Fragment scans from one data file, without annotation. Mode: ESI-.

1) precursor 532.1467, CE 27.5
mz = [469.152, 145.029, 61.987];
rel_int = [3, 2, 100];

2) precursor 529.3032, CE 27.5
mz = [529.303, 511.292, 280.236, 279.234, 267.072, 249.062, 175.025, 113.024, 99.008, 95.013, 89.023, 87.008, 85.028, 75.008, 72.992, 71.013, 59.013, 57.033];
rel_int = [100, 2, 7, 60, 6, 7, 3, 30, 10, 5, 5, 6, 24, 17, 6, 18, 13, 3];

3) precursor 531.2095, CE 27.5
mz = [307.104, 247.083, 163.076, 163.061, 163.040, 148.052, 125.024, 119.049, 119.034, 103.039, 101.023, 97.028, 89.023, 85.028, 73.028, 72.992, 71.013, 59.013];
rel_int = [34, 11, 13, 33, 7, 40, 37, 6, 15, 30, 37, 10, 30, 18, 22, 6, 50, 100];

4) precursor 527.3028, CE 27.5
mz = [299.165, 59.013];
rel_int = [5, 100];

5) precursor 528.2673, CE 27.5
mz = [466.275, 465.271, 447.260, 161.024, 113.024, 101.023, 99.008, 89.023, 85.028, 73.028, 71.013, 61.987, 59.013];
rel_int = [13, 91, 2, 5, 5, 11, 2, 3, 6, 5, 10, 100, 38];

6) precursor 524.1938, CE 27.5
mz = [61.987];
rel_int = [100];

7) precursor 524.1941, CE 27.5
mz = [461.198, 61.987];
rel_int = [4, 100];

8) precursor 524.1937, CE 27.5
mz = [61.987];
rel_int = [100];

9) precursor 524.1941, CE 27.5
mz = [461.197, 61.987];
rel_int = [2, 100];

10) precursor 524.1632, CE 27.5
mz = [462.172, 461.167, 135.044, 61.987];
rel_int = [3, 18, 3, 100];

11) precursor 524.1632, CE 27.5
mz = [461.167, 61.987];
rel_int = [10, 100];

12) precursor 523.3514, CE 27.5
mz = [523.350, 361.297, 181.087, 166.063, 161.045, 113.024, 111.008, 101.023, 99.008, 95.013, 89.023, 85.028, 83.013, 73.028, 71.013, 59.013, 57.033, 55.018];
rel_int = [100, 10, 4, 5, 3, 8, 3, 20, 4, 2, 6, 14, 6, 9, 24, 18, 4, 3];

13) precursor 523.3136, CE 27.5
mz = [450.280, 449.276, 432.269, 431.266, 288.227, 287.223, 269.213, 113.024, 101.023, 87.008, 85.028, 83.013, 73.028, 71.013, 59.013];
rel_int = [16, 100, 10, 66, 4, 40, 5, 4, 7, 2, 7, 3, 3, 18, 9];

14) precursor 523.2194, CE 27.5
mz = [523.219, 362.170, 361.166, 346.143, 343.155, 179.071, 165.055, 147.045, 122.037, 121.029, 113.024, 109.029, 101.023, 89.023, 85.028, 73.028, 71.013, 59.013];
rel_int = [100, 9, 75, 8, 4, 6, 21, 7, 10, 12, 5, 4, 11, 8, 6, 4, 17, 21];

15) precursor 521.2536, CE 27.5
mz = [521.253, 296.231, 294.216, 293.213, 276.205, 275.202, 245.043, 171.102, 171.005, 161.024, 152.995, 145.029, 135.044, 133.028, 121.101, 119.049, 113.096, 78.958];
rel_int = [100, 8, 11, 99, 5, 29, 5, 29, 5, 9, 35, 12, 5, 5, 11, 5, 6, 24];

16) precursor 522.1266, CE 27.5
mz = [522.126, 475.126, 361.165, 360.094, 203.035, 180.029, 179.035, 162.030, 161.024, 150.032, 135.044, 133.029, 119.034, 113.024, 101.023, 89.023, 71.013, 59.013];
rel_int = [87, 27, 6, 35, 8, 9, 22, 4, 100, 28, 25, 28, 8, 6, 13, 16, 15, 26];

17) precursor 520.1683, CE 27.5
mz = [61.987];
rel_int = [100];

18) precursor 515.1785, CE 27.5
mz = [353.125, 311.114, 150.064, 149.060, 61.987];
rel_int = [4, 14, 5, 100, 12];

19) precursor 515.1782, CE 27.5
mz = [353.125, 311.114, 293.104, 150.064, 149.060, 148.052, 147.045, 59.013];
rel_int = [7, 16, 5, 5, 100, 2, 3, 2];

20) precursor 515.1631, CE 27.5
mz = [341.110, 191.056, 179.056, 173.045, 155.034, 137.024, 119.034, 111.044, 101.023, 99.044, 99.008, 93.034, 89.023, 85.028, 83.049, 73.028, 71.013, 59.013];
rel_int = [57, 19, 10, 100, 13, 20, 10, 29, 12, 9, 9, 67, 26, 10, 8, 27, 26, 26];

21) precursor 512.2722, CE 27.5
mz = [449.276, 61.987];
rel_int = [12, 100];

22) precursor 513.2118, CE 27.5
mz = [513.212, 478.239, 477.235, 315.181, 161.045, 161.024, 113.024, 101.023, 99.008, 89.023, 85.028, 83.013, 73.028, 71.013, 61.987, 59.013];
rel_int = [30, 13, 100, 4, 5, 2, 8, 14, 2, 3, 7, 2, 4, 15, 3, 12];

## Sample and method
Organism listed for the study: Michelia maudiae
Acquired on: Q Exactive
Title: Reference metabolome of Michelia maudiae, several tissues, redundant spectra removed
